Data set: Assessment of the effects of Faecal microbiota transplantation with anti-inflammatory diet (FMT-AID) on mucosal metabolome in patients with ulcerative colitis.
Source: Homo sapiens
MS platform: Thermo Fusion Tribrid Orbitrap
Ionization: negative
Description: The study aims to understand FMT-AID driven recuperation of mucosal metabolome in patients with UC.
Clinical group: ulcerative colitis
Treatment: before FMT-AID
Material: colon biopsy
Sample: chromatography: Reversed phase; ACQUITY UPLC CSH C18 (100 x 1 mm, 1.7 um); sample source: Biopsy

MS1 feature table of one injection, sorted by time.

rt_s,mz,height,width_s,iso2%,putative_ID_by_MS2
408,89.0243,1.4e6,18,-,
408,112.9855,1.1e6,23,-,
411,413.2044,1.4e5,9,-,C18H29N4O7-
413,259.1301,3.8e5,9,-,
418,91.0035,5.6e6,11,-,
424,89.0243,1.4e6,9,-,
424,116.9284,9.7e5,21,-,
426,91.0035,5.5e6,11,-,
427,165.0193,2.8e5,41,-,
427,241.1195,1.6e5,9,-,C11H17N2O4-
429,112.9855,1.1e6,27,-,
431,89.0243,1.4e6,7,-,
431,116.9284,9.9e5,9,-,
433,91.0035,5.5e6,12,-,
434,89.0243,1.4e6,27,-,
438,131.0712,7.2e5,11,-,
438,460.2415,4.8e5,9,-,C19H34N5O8-
438,495.2099,1.4e5,9,-,
438,224.0929,1.3e5,7,-,C11H14NO4-
442,116.9284,1.0e6,25,-,
447,659.3626,1.4e5,9,-,
450,165.0556,1.2e6,9,-,
450,116.9284,9.8e5,20,-,
450,211.0612,2.1e5,7,-,C10H11O5-
450,233.0432,1.6e5,7,-,C10H10NaO5-
450,159.0662,1.5e5,421,-,
454,329.1244,2.9e5,9,-,C15H21O8-
458,89.0243,1.3e6,11,-,
458,112.9855,1.0e6,12,-,
461,91.0035,5.5e6,21,-,
463,208.0615,2.0e5,34,-,
465,183.0662,2.9e5,7,-,C9H11O4-
465,179.0349,1.8e5,9,-,
468,724.3257,2.8e5,7,-,
468,173.0819,2.2e5,11,-,C8H13O4-
470,202.1085,6.9e5,9,-,C9H16NO4-
470,449.2043,4.6e5,7,-,C21H29N4O7-
472,91.0035,5.2e6,7,-,
472,112.9854,1.0e6,18,-,
477,100.9334,6.4e5,183,-,
477,129.0556,2.3e5,446,-,
479,236.0929,3.2e5,9,-,
481,171.0662,4.9e5,18,-,C8H11O4-
482,91.0035,5.3e6,20,-,
486,130.9441,6.9e5,18,-,
490,343.1400,1.6e6,9,2,C16H23O8-
490,297.1345,1.6e5,11,-,
490,333.1112,1.5e5,9,31,
491,369.2185,2.8e5,7,-,
498,193.0507,3.7e7,9,1,
498,91.0036,5.5e6,11,-,
498,261.0383,2.5e6,9,1,
498,409.0908,7.8e5,7,-,
498,121.0294,4.4e5,9,-,
498,323.0088,3.9e5,11,-,
498,149.0607,3.0e5,7,-,
498,329.0258,2.3e5,12,-,
498,121.0658,2.0e5,9,-,C8H9O-
498,292.9762,1.5e5,7,-,
498,477.0783,1.5e5,7,-,
498,278.0284,1.5e5,14,-,
500,193.0549,1.4e5,12,-,
504,187.0976,9.3e5,9,-,Azelaic acid; C9H16O4 [M-H]-
504,137.0243,3.1e5,23,-,C7H5O3-
507,359.1251,3.5e5,9,-,C18H19N2O6-
507,145.0869,1.8e5,11,-,
507,814.3849,1.6e5,11,13,
511,772.3377,3.3e5,16,10,
514,112.9854,1.2e6,7,-,
516,214.1449,1.5e5,7,-,
518,469.2669,1.5e5,7,-,C22H37N4O7-
520,91.0035,5.4e6,25,-,
520,89.0243,1.0e6,7,-,
520,116.9284,1.0e6,9,-,
523,116.9283,1.1e6,9,-,
523,115.9205,9.2e5,108,-,
525,130.9440,9.6e5,43,-,
527,232.0594,1.5e5,117,-,
529,242.9436,2.8e5,84,-,
529,201.1132,1.9e5,9,-,
530,112.9855,1.4e6,21,-,
530,180.9731,1.3e5,84,-,
532,174.9560,1.0e6,92,-,
534,116.9284,1.0e6,11,-,
536,91.0035,5.1e6,7,-,
536,100.9335,9.2e5,16,-,
537,115.9205,9.7e5,12,-,
537,228.1606,2.4e5,7,-,
539,91.0035,5.2e6,11,-,
539,116.9283,1.0e6,12,-,
541,130.9440,1.1e6,21,-,
545,112.9855,1.4e6,23,-,
546,251.0926,2.0e5,7,-,C13H15O5-
546,385.2233,1.9e5,7,-,
546,179.0713,1.3e5,9,-,
548,116.9283,1.1e6,27,-,
550,221.0820,2.5e5,11,-,
550,215.1289,1.8e5,9,-,
550,248.9606,1.6e5,77,-,
550,310.9311,1.4e5,75,-,
552,91.0035,4.8e6,30,-,
552,100.9334,1.1e6,12,-,
552,349.2022,1.6e5,11,-,
555,242.1763,4.6e6,7,-,C13H24NO3-
555,310.1638,3.1e5,7,-,
557,369.2284,1.0e6,11,2,C20H33O6-
557,193.0870,9.2e5,9,-,
557,313.1196,5.5e5,9,3,C17H17N2O4-
557,251.1290,3.1e5,9,-,C14H19O4-
557,249.1134,2.2e5,7,-,
557,380.2211,1.4e5,7,-,
559,100.9334,1.1e6,9,-,
559,390.2499,7.5e5,7,-,
559,383.2440,7.1e5,11,2,C21H35O6-
559,251.0926,2.6e5,9,-,
559,207.1027,2.2e5,9,-,
559,253.1446,1.9e5,16,-,C14H21O4-
561,115.9206,1.1e6,9,-,
563,351.2179,7.1e6,7,2,C20H31O5-
563,419.2052,5.5e5,7,-,C21H32NaO7-
563,660.1679,5.2e5,9,8,
563,329.2335,5.1e5,11,-,
563,333.2073,3.8e5,7,-,
563,387.1944,2.7e5,7,-,
563,309.1707,2.6e5,9,-,C17H25O5-
563,414.2135,1.8e5,7,-,
563,315.1967,1.7e5,7,-,
563,451.1430,1.5e5,7,-,
564,429.2130,1.9e5,9,-,
566,100.9334,1.2e6,21,-,
566,353.2334,7.2e5,7,-,
566,513.2454,1.9e5,7,-,
566,229.1446,1.4e5,9,-,C12H21O4-
568,130.9440,1.6e6,55,-,
568,367.2127,9.1e5,7,-,C20H31O6-
570,420.2505,1.8e7,9,3,C22H34N3O5-
570,374.2450,2.3e6,7,2,C21H32N3O3-
570,410.2218,7.3e5,9,29,
570,437.2405,4.5e5,9,3,
571,506.1963,6.3e5,11,-,
571,207.1391,3.9e5,7,-,C13H19O2-
573,459.2025,4.8e5,7,-,
575,293.1761,4.4e6,9,1,
575,91.0035,4.1e6,7,-,
575,309.1709,1.8e6,9,-,C17H25O5-
575,239.1290,5.3e5,9,-,C13H19O4-
575,361.1634,2.7e5,9,-,
575,236.1055,1.5e5,5,-,
577,462.2991,2.5e5,45,-,C23H46NO6P [M-H]-
578,91.0035,4.3e6,18,-,
578,333.2073,1.2e6,9,-,
578,320.2232,2.4e5,7,-,C19H30NO3-
578,315.1966,1.7e5,7,-,
580,115.9205,1.2e6,27,-,
580,187.1339,6.9e5,9,-,C10H19O3-
580,243.1603,6.9e5,7,-,
582,395.2440,4.5e6,7,-,C22H35O6-
582,112.9854,1.3e6,45,-,
582,379.2491,5.9e5,7,-,C22H35O5-
582,345.2283,5.6e5,5,-,C18H33O6-
582,431.2206,5.6e5,5,-,
582,441.2494,3.9e5,5,-,C23H37O8-
582,393.2284,3.6e5,7,-,
582,449.1737,2.0e5,11,29,
582,458.2397,1.8e5,5,-,
582,433.2178,1.7e5,5,-,
584,459.2025,7.7e5,9,4,
584,194.0822,3.0e5,11,-,
584,270.2076,1.8e5,7,-,
584,263.1654,1.7e5,7,-,
584,231.1603,1.4e5,9,-,
586,100.9334,1.3e6,25,-,
587,435.2502,1.6e7,7,4,C23H35N2O6-
587,471.2267,7.3e5,7,-,C23H36ClN2O6-
587,351.2178,6.0e5,9,-,C20H31O5-
587,291.1603,3.7e5,7,-,C17H23O4-
587,503.2377,2.5e5,9,-,C24H36N2NaO8-
587,473.2238,2.1e5,7,-,
587,507.2719,1.8e5,11,-,
589,91.0035,3.7e6,7,-,
589,431.1844,4.1e5,7,-,
589,249.1497,1.4e5,7,-,
591,433.2347,1.5e6,7,-,
591,390.2400,7.1e5,7,-,C21H32N3O4-
591,267.1238,1.4e5,5,-,
593,91.0035,4.0e6,18,-,
593,568.3621,3.3e6,16,6,
593,327.2331,1.1e6,18,2,
593,267.1141,6.5e5,7,-,C16H15N2O2-
593,450.2991,3.4e5,16,-,C22H45NO6P-
593,387.2866,1.9e5,5,-,
593,636.3497,1.4e5,14,-,
596,335.2229,4.0e5,18,-,C20H31O4-
598,266.1035,1.7e6,9,-,
600,480.3097,1.0e7,18,4,
600,548.2970,3.7e5,20,4,
600,403.1583,2.1e5,18,-,
602,303.2331,6.5e6,18,2,
602,311.2228,3.0e5,11,-,
602,488.3146,1.7e5,18,-,
